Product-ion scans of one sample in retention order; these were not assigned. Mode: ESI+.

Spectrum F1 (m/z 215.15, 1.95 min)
m/z 116.0107 -- 999, 192.8697 -- 626, 159.0360 -- 592, 172.8862 -- 520, 184.1764 -- 281, 197.2002 -- 266, 70.0650 -- 244, 191.1561 -- 240, 203.0320 -- 238, 201.8528 -- 173, 208.0772 -- 162, 186.1556 -- 159, 171.1334 -- 155, 187.0968 -- 142

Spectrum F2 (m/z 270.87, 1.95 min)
m/z 262.0702 -- 999, 256.0997 -- 997, 252.7652 -- 856, 159.0347 -- 471, 211.0294 -- 368, 243.2702 -- 360, 248.2646 -- 325, 226.2785 -- 268, 255.1389 -- 223, 258.0920 -- 209, 123.0705 -- 208, 163.0774 -- 202, 126.0459 -- 192, 173.9372 -- 189

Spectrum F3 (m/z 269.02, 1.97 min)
m/z 250.7908 -- 999, 247.8301 -- 311, 219.2586 -- 284, 257.9069 -- 282, 246.9715 -- 193, 243.1381 -- 169, 203.0945 -- 131, 255.7575 -- 126, 262.3123 -- 115, 224.8821 -- 103, 246.1877 -- 92, 213.2190 -- 87, 233.2403 -- 86, 181.9416 -- 86

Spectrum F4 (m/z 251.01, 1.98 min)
m/z 236.0136 -- 999, 204.8199 -- 840, 153.1182 -- 743, 241.1349 -- 452, 208.7551 -- 446, 223.0795 -- 443, 243.9304 -- 306, 190.8947 -- 294, 201.0539 -- 287, 127.0033 -- 273, 122.9944 -- 236, 222.1177 -- 200, 165.0345 -- 135, 234.0865 -- 119

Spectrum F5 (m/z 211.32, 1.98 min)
m/z 182.8119 -- 999, 191.1028 -- 694, 169.1096 -- 433, 154.9940 -- 327, 192.8699 -- 326, 198.0631 -- 322, 149.1146 -- 271, 142.9634 -- 269, 142.0789 -- 262, 201.0562 -- 234, 138.1544 -- 187, 165.9762 -- 169, 188.8153 -- 163, 66.9282 -- 147

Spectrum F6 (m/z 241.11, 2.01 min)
m/z 162.0817 -- 999, 229.8793 -- 683, 196.2070 -- 610, 227.9418 -- 349, 154.8997 -- 309, 198.8614 -- 280, 166.8019 -- 268, 219.1685 -- 264, 174.9891 -- 227, 220.9585 -- 212, 177.1786 -- 206, 226.0526 -- 162, 120.0264 -- 131, 143.8493 -- 121

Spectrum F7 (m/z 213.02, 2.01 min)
m/z 195.1448 -- 999, 201.2088 -- 990, 194.2055 -- 921, 202.7632 -- 874, 181.1209 -- 864, 132.9542 -- 698, 141.0311 -- 636, 97.0010 -- 634, 204.0066 -- 511, 186.1262 -- 367, 198.0213 -- 361, 202.0583 -- 307, 142.1034 -- 298, 149.1971 -- 273

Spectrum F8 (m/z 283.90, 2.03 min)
m/z 239.1339 -- 999, 268.7309 -- 354, 275.1852 -- 335, 251.2476 -- 266, 266.3052 -- 209, 212.8030 -- 194, 218.7891 -- 170, 254.9433 -- 151, 267.1028 -- 116, 217.9934 -- 114, 255.9491 -- 111, 271.9704 -- 109, 211.0988 -- 106, 258.8759 -- 103

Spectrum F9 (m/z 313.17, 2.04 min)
m/z 254.2186 -- 999, 242.0491 -- 144, 297.7930 -- 137, 225.1269 -- 80, 156.1840 -- 54, 239.2391 -- 47, 294.7613 -- 36

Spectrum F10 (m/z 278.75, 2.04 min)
m/z 261.1451 -- 999, 260.2767 -- 454, 250.9126 -- 438, 275.9961 -- 381, 263.9503 -- 310, 201.2215 -- 301, 219.1560 -- 271, 241.1934 -- 267, 149.1069 -- 267, 233.9269 -- 244, 213.9417 -- 243, 181.2327 -- 236, 216.8492 -- 200, 218.1498 -- 174

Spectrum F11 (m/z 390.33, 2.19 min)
m/z 368.2040 -- 999, 330.1817 -- 918, 378.9581 -- 773, 371.8588 -- 548, 305.7444 -- 482, 314.7279 -- 481, 317.7159 -- 358, 214.9240 -- 309, 254.0000 -- 290, 348.9094 -- 283, 276.9437 -- 279, 380.9203 -- 243, 218.0642 -- 240, 302.8132 -- 210

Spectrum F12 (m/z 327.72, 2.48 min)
m/z 298.8350 -- 999, 233.0172 -- 796, 309.0156 -- 759, 305.8139 -- 488, 312.2878 -- 448, 235.1989 -- 427, 272.7506 -- 397, 309.8676 -- 215, 303.0732 -- 167, 254.0766 -- 160, 171.1925 -- 138, 281.0187 -- 119, 185.1787 -- 102, 191.1602 -- 99

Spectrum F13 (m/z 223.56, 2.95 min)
m/z 205.1009 -- 999, 153.0017 -- 621, 206.0384 -- 401, 167.1505 -- 380, 109.1299 -- 279, 180.1979 -- 186, 196.0872 -- 176, 177.0294 -- 168, 208.1422 -- 159, 187.2264 -- 145, 165.1358 -- 126, 140.9837 -- 120, 162.8237 -- 104, 107.1259 -- 96

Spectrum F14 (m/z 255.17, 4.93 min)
m/z 204.9799 -- 999, 149.1009 -- 579, 95.0127 -- 156, 109.0630 -- 138, 121.1474 -- 71, 81.0256 -- 54, 204.0795 -- 35, 203.1277 -- 26, 162.8963 -- 21

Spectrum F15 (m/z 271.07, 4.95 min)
m/z 252.9407 -- 999, 210.9343 -- 280, 145.0197 -- 218, 215.1012 -- 119, 227.0174 -- 109, 253.9786 -- 102, 235.0714 -- 101, 192.8922 -- 76, 227.7785 -- 55, 99.0316 -- 48, 175.0513 -- 37, 131.0704 -- 32, 209.2330 -- 29, 219.0624 -- 29

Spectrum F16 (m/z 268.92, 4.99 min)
m/z 251.1276 -- 999, 200.9795 -- 553, 219.1039 -- 499, 159.1712 -- 249, 138.9663 -- 210, 253.2042 -- 205, 169.1661 -- 102, 134.9964 -- 82, 232.8204 -- 75, 170.9875 -- 72, 250.0838 -- 72, 145.1264 -- 66, 147.0789 -- 55, 228.0685 -- 53

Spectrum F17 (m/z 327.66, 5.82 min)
m/z 233.1893 -- 999, 309.0151 -- 521, 191.0232 -- 439, 207.7558 -- 424, 251.0435 -- 412, 185.1424 -- 374, 307.7443 -- 237, 322.8888 -- 208, 187.0821 -- 154, 160.9434 -- 144, 153.0279 -- 136, 253.0432 -- 134, 215.1673 -- 125, 171.0949 -- 118

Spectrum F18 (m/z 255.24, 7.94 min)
m/z 204.9920 -- 999, 149.0688 -- 591, 95.1194 -- 165, 109.1380 -- 155, 123.0521 -- 48, 163.2040 -- 25, 107.1373 -- 20

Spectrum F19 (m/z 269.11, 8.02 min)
m/z 251.1179 -- 999, 201.2338 -- 120, 219.1333 -- 116, 145.1085 -- 98, 158.9938 -- 42, 252.1506 -- 41, 249.8689 -- 37, 223.1366 -- 35, 254.2509 -- 26, 233.2570 -- 25, 218.1524 -- 22

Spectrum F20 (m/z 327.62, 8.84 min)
m/z 233.1089 -- 999, 311.8004 -- 478, 309.0381 -- 346, 217.2504 -- 279, 228.1331 -- 162, 299.2350 -- 105, 310.0795 -- 94, 245.1438 -- 71, 238.1100 -- 69, 250.9328 -- 40, 152.0964 -- 30, 254.8641 -- 29, 229.1691 -- 28, 183.1547 -- 27

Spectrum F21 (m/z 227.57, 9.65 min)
m/z 208.9562 -- 999, 177.0679 -- 508, 224.1331 -- 496, 158.9086 -- 491, 199.0205 -- 220, 211.9138 -- 199, 167.1926 -- 191, 111.0087 -- 189, 213.1642 -- 185, 181.1155 -- 177, 199.9003 -- 132, 193.1077 -- 130, 210.2332 -- 128, 163.2032 -- 101

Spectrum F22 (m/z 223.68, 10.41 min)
m/z 207.8224 -- 999, 151.9625 -- 413, 197.1819 -- 372, 205.2397 -- 355, 182.2041 -- 276, 194.8915 -- 242, 183.8442 -- 241, 165.8132 -- 236, 111.0848 -- 215, 145.0201 -- 211, 135.1373 -- 166, 168.2077 -- 125, 165.0205 -- 122, 107.1077 -- 117

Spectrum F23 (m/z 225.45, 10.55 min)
m/z 206.9263 -- 999, 198.1375 -- 812, 196.9286 -- 769, 182.1461 -- 689, 105.1327 -- 443, 168.8403 -- 416, 183.0076 -- 381, 95.0056 -- 316, 151.1667 -- 303, 142.9727 -- 178, 166.9799 -- 162, 145.1823 -- 160, 201.9408 -- 153, 133.0622 -- 132

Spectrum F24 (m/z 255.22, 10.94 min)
m/z 205.1669 -- 999, 149.1136 -- 613, 109.1405 -- 215, 94.9966 -- 182, 135.1327 -- 108, 122.9968 -- 68, 121.0608 -- 53, 81.1061 -- 43, 203.2194 -- 27, 107.1236 -- 27, 91.0689 -- 22

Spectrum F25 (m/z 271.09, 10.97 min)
m/z 203.1915 -- 999, 147.0725 -- 699, 135.0838 -- 591, 221.1986 -- 359, 197.1285 -- 306, 92.8665 -- 300, 191.0774 -- 269, 161.2117 -- 251, 209.0356 -- 222, 213.1944 -- 205, 211.1767 -- 170, 228.9323 -- 160, 81.0638 -- 136, 136.9053 -- 122

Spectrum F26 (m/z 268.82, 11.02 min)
m/z 268.8165 -- 999, 200.9707 -- 760, 219.1560 -- 650, 233.1130 -- 509, 252.1171 -- 496, 195.0072 -- 320, 160.9091 -- 316, 202.0871 -- 251, 250.7549 -- 249, 213.9859 -- 222, 153.0947 -- 219, 246.1903 -- 174, 209.2583 -- 162, 157.1248 -- 155

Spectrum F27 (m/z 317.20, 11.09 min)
m/z 299.0252 -- 999, 289.1581 -- 229, 298.3371 -- 175, 194.0608 -- 79, 288.3079 -- 60, 165.9616 -- 58, 285.0773 -- 25

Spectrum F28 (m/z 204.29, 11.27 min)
m/z 172.0980 -- 999, 187.0525 -- 821, 159.0702 -- 519, 129.0522 -- 417, 176.0928 -- 356, 121.0646 -- 259, 113.1120 -- 158, 91.1275 -- 132, 155.1026 -- 103, 112.0177 -- 47, 126.0937 -- 46, 154.0630 -- 40, 174.8591 -- 37, 145.0681 -- 32

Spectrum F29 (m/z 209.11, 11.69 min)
m/z 138.9132 -- 999, 153.1120 -- 907, 166.9036 -- 817, 181.1309 -- 764, 191.1031 -- 518, 124.0878 -- 250, 122.9950 -- 248, 149.1884 -- 179, 131.9353 -- 170, 80.8871 -- 142, 198.8007 -- 110, 172.8836 -- 99, 164.9776 -- 90, 186.0981 -- 83

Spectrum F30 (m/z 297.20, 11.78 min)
m/z 166.1799 -- 999, 168.9354 -- 997, 135.0124 -- 605, 200.0777 -- 539, 151.0842 -- 146, 168.1708 -- 64, 279.1179 -- 36

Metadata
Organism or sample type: Hyalidium penicilliforme
Mass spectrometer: LTQ Advantage Max spectrometer
Sample: method: LTQ Advantage Max
Dataset: Cyanobacteria, Hyalidium penicilliforme
Repository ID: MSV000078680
